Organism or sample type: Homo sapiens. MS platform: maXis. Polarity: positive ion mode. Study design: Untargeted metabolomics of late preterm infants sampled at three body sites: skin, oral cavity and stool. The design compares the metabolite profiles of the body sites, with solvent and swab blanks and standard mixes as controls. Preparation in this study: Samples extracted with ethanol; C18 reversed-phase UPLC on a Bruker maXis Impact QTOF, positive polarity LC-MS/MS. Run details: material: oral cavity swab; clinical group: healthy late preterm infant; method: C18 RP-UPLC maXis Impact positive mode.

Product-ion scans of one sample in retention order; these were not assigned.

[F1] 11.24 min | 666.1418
++++ (above 70% of base peak): [117.090 447.295 505.336 563.375 621.419]
+++ (30-70%): [99.080 157.104 186.126 215.144 313.202 380.244 389.252 390.255 409.268 438.294 438.794 448.297 467.310 487.329 496.331 496.832 503.324 525.352 564.383 663.466]
++ (10-30%): [108.086 157.125 233.177]

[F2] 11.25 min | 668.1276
++++ (above 70% of base peak): [668.124]
++ (10-30%): [351.228 389.250 409.268 438.290 447.293 467.308 505.335 621.421]
+ (below 10%): [115.074 117.090 157.102 175.133 186.125 203.095 313.201 322.200 371.242 380.245 380.749 429.280 438.790 496.332 496.840 525.349 554.368 563.374 622.430]

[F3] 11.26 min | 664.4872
++++ (above 70% of base peak): [117.091 389.250 447.294 505.333 563.376 621.419]
+++ (30-70%): [115.076 157.104 175.134 186.125 331.212 342.220 380.251 390.255 409.267 409.768 438.288 467.315 467.812 496.335 525.350]
++ (10-30%): [87.045 313.199 351.227 371.238 438.791 506.342 564.377]

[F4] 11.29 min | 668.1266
++++ (above 70% of base peak): [668.126]
++ (10-30%): [380.249 389.254 409.273 447.295 467.307 563.382 621.419]
+ (below 10%): [99.082 117.090 157.104 175.133 186.123 351.227 409.772 438.293 438.791 439.295 448.300 467.799 496.335 496.834 505.330 525.354 554.376 554.872 564.376 622.423]

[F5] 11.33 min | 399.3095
++++ (above 70% of base peak): [399.310]
++ (10-30%): [352.676]
+ (below 10%): [115.964 116.969 117.960 118.966 133.974 248.070 264.102 271.113 353.183 397.292]

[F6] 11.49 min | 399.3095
++++ (above 70% of base peak): [399.308]
++ (10-30%): [115.962]
+ (below 10%): [116.973 117.958 133.973 149.989 397.296]

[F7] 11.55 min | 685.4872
++++ (above 70% of base peak): [117.089 380.252 409.266 447.295 505.336 563.373 621.415 679.463]
+++ (30-70%): [108.085 157.105 175.135 186.127 233.173 313.196 331.212 351.231 380.752 389.253 438.289 438.793 467.306 496.333 525.356 525.853 554.369 554.879 680.466]
++ (10-30%): [622.424]

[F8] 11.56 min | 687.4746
++++ (above 70% of base peak): [687.475]
++ (10-30%): [117.092 380.248 389.253 409.268 438.290 447.296 505.336 679.458]
+ (below 10%): [99.082 157.103 157.125 175.133 313.199 351.227 371.245 380.748 438.789 467.313 467.809 496.332 496.834 525.354 563.376 564.377 621.416 622.422 680.464]

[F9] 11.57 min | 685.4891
++++ (above 70% of base peak): [186.125 389.250 438.289 467.313 505.334 563.379 621.421 679.461]
+++ (30-70%): [115.076 117.092 157.123 175.134 233.177 331.211 371.246 380.246 409.267 438.792 447.296 467.809 496.327 525.354 554.878 680.464]
++ (10-30%): [99.080 157.106 215.146 313.206]

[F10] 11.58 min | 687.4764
++++ (above 70% of base peak): [687.473]
++ (10-30%): [175.133 389.252 409.271 438.285 447.294 467.311 505.339 621.423 679.459]
+ (below 10%): [117.091 157.103 186.127 233.175 380.243 409.762 438.792 467.811 496.338 503.321 506.342 525.352 554.371 563.377 564.380 583.397 622.423 680.464]

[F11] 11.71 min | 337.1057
++++ (above 70% of base peak): [337.104]
++ (10-30%): [335.182]
+ (below 10%): [115.962]

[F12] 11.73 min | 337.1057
++++ (above 70% of base peak): [337.106]
++ (10-30%): [335.185]
+ (below 10%): [115.966]

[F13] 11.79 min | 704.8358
++++ (above 70% of base peak): [365.138]
++ (10-30%): [366.140]
+ (below 10%): [117.091 175.133 186.124 206.140 389.252 409.272 437.280 438.290 438.790 447.289 467.308 496.831 505.333 525.854 621.419]

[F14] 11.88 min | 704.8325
++++ (above 70% of base peak): [365.135]
++ (10-30%): [233.176 366.141 380.250 389.253 438.289 447.291 467.312 467.813 496.333 505.342 621.417 679.462]
+ (below 10%): [175.133 186.127 244.166 313.203 342.227 351.223 409.263 409.772 410.278 497.335 525.354 554.370 563.372 583.385 680.466]

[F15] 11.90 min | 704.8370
++++ (above 70% of base peak): [365.137]
++ (10-30%): [117.090 175.132 366.141 380.247 389.252 409.270 438.290 447.293 448.292 467.305 496.333 505.336 563.382 621.420 679.466]
+ (below 10%): [99.080 157.103 186.125 291.216 351.231 380.753 438.793 467.810 496.837 525.358 525.855 680.459]

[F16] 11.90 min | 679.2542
++++ (above 70% of base peak): [365.137]
+++ (30-70%): [337.106]
++ (10-30%): [366.141]
+ (below 10%): [133.978 338.110 339.116 366.084 367.141]

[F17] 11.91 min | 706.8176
++++ (above 70% of base peak): [706.823]
+++ (30-70%): [365.136]
++ (10-30%): [366.142 447.293]
+ (below 10%): [117.091 157.107 175.132 186.123 244.170 380.246 380.749 389.248 409.269 409.772 438.295 438.792 467.308 467.816 496.330 496.831 505.333 554.880 563.374 583.396 621.426 622.416 679.463 680.468]

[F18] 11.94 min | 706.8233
++++ (above 70% of base peak): [365.136 706.822]
++ (10-30%): [117.092 366.141 380.248 389.251 409.267 438.293 467.312 496.331 679.469]
+ (below 10%): [157.123 175.132 186.123 233.174 313.193 409.771 429.280 447.300 467.815 496.832 497.333 505.335 525.353 525.859 563.382 621.421 680.464]

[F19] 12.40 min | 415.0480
++++ (above 70% of base peak): [149.060]
+++ (30-70%): [105.033]
++ (10-30%): [150.062 150.984 195.011 212.984 239.000 283.026]
+ (below 10%): [106.038 168.993 177.000 192.911 194.975 196.014 230.996 236.999 257.012 265.014 281.035 284.030 415.045]

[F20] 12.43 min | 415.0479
++++ (above 70% of base peak): [149.060]
+++ (30-70%): [105.033]
++ (10-30%): [150.984 212.986 239.000 283.026]
+ (below 10%): [106.035 150.064 168.993 194.975 195.011 213.987 230.994 239.999 257.012 265.015 284.031]
